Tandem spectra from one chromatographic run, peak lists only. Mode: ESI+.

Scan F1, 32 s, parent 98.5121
strong (>30%): 96.0108 87.0041
medium (5-30%): 77.0010 88.0232 90.9465

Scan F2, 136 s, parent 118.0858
strong (>30%): 118.0858
medium (5-30%): 105.0217

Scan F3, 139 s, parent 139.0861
strong (>30%): 139.0838 121.0779
medium (5-30%): 120.0371 121.0281 112.9501 122.0715 109.0774

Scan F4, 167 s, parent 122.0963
strong (>30%): 105.0704 122.0944
medium (5-30%): 103.0530 106.0770 79.0546 113.9662

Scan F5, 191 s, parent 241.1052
strong (>30%): 241.1074
medium (5-30%): 204.9596 177.9856 215.1242 237.0366 230.1103 197.0542 229.1033 80.9466 199.0130

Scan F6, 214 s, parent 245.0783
strong (>30%): 245.0811
medium (5-30%): 120.0813 233.1140 154.0719 243.0499 193.0129 216.1465 217.1348 220.9364 142.9709

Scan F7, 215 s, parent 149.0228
strong (>30%): 149.0203
medium (5-30%): 121.0251 135.0472 84.0450 116.9713 131.9726

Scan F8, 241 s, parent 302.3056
strong (>30%): 302.3084
medium (5-30%): 102.0914 256.8958 268.2900 249.0410 180.0318 88.0719 178.2011 170.9943 234.0734

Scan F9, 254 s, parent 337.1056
strong (>30%): 337.1070
medium (5-30%): 331.1219 140.0628 315.0710 291.0890 84.9611 302.9630 169.9935 311.0706 244.1706

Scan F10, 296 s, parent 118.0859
strong (>30%): 118.0877
medium (5-30%): 76.9309
weak (<5%): 114.9536

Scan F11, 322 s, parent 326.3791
strong (>30%): 326.3820
medium (5-30%): 186.2219 200.8893 163.9743 279.9480 300.9686
weak (<5%): 141.0006 84.9593 291.0590 289.0612

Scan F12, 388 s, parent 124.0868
strong (>30%): 124.0870
medium (5-30%): 106.0744

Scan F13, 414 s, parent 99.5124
strong (>30%): 97.0077
medium (5-30%): 88.0042 98.0085 78.9963 97.0294

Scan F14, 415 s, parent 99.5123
strong (>30%): 97.0107
medium (5-30%): 87.9756 87.9995 74.9356
weak (<5%): 88.0915

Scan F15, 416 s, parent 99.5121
strong (>30%): 97.0092
medium (5-30%): 88.0038 98.0075 75.9452
weak (<5%): 97.1254 93.9484

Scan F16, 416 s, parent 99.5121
strong (>30%): 97.0080
medium (5-30%): 88.0045 98.0034 97.9875

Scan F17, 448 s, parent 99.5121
strong (>30%): 97.0094
medium (5-30%): 88.0066 98.0056 76.9322 78.9980

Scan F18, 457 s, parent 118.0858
strong (>30%): 118.0844
medium (5-30%): 104.9376 97.0107 76.9315 94.9420 103.9404

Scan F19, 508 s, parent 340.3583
strong (>30%): 340.3549 338.3447
medium (5-30%): 263.1945 162.9026 192.1783 247.0263 259.8871 198.1808 242.2531 269.1613

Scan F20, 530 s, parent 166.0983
strong (>30%): 166.0990 124.0821
medium (5-30%): 125.0817 138.9598 122.0867 125.1066 82.0251 83.0588 126.0709 107.0636

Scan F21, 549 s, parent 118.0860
strong (>30%): 118.0856
medium (5-30%): 76.9383

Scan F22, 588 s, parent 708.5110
strong (>30%): 663.4519 495.2681 664.4602 439.2034 327.0790
medium (5-30%): 607.3890 383.1427 496.2668 551.3293 440.2072

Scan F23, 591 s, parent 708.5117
strong (>30%): 663.4536 664.4575
medium (5-30%): 495.2682 607.3914 439.2028 327.0778 496.2708 551.3269 608.3979 708.5137

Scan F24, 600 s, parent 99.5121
strong (>30%): 97.0095
medium (5-30%): 88.0031 98.0068 96.0090 87.0031 78.9990
weak (<5%): 89.0026

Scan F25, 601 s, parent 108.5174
strong (>30%): 87.0040 96.0095
medium (5-30%): 97.0092 88.0050 106.0146 86.0063 99.9449 105.0143 95.0112
weak (<5%): 77.9992

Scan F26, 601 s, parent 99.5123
strong (>30%): 97.0098 87.0031 88.0040 96.0095
medium (5-30%): 89.0019 98.0074
weak (<5%): 87.9677 78.9996 92.9484 74.9370

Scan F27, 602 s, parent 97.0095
strong (>30%): 87.0048
medium (5-30%): 87.0898 86.0040 95.0105 89.9587 77.0002 94.0123 88.9499

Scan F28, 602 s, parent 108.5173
strong (>30%): 87.0044 96.0092
medium (5-30%): 105.0156 97.0101 86.0051
weak (<5%): 106.0165 77.9986 89.0014 99.0126 95.0131

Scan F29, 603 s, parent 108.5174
strong (>30%): 96.0091 87.0041
medium (5-30%): 86.0061 78.0000 95.0094 105.0149
weak (<5%): 97.0097 104.0148 91.1219

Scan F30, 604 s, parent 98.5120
strong (>30%): 87.0039 96.0088
medium (5-30%): 97.0108 95.0119 78.0008 90.9471
weak (<5%): 88.0049

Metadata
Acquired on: maXis 4G
Run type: blank
Project: AMG Bloom Attack
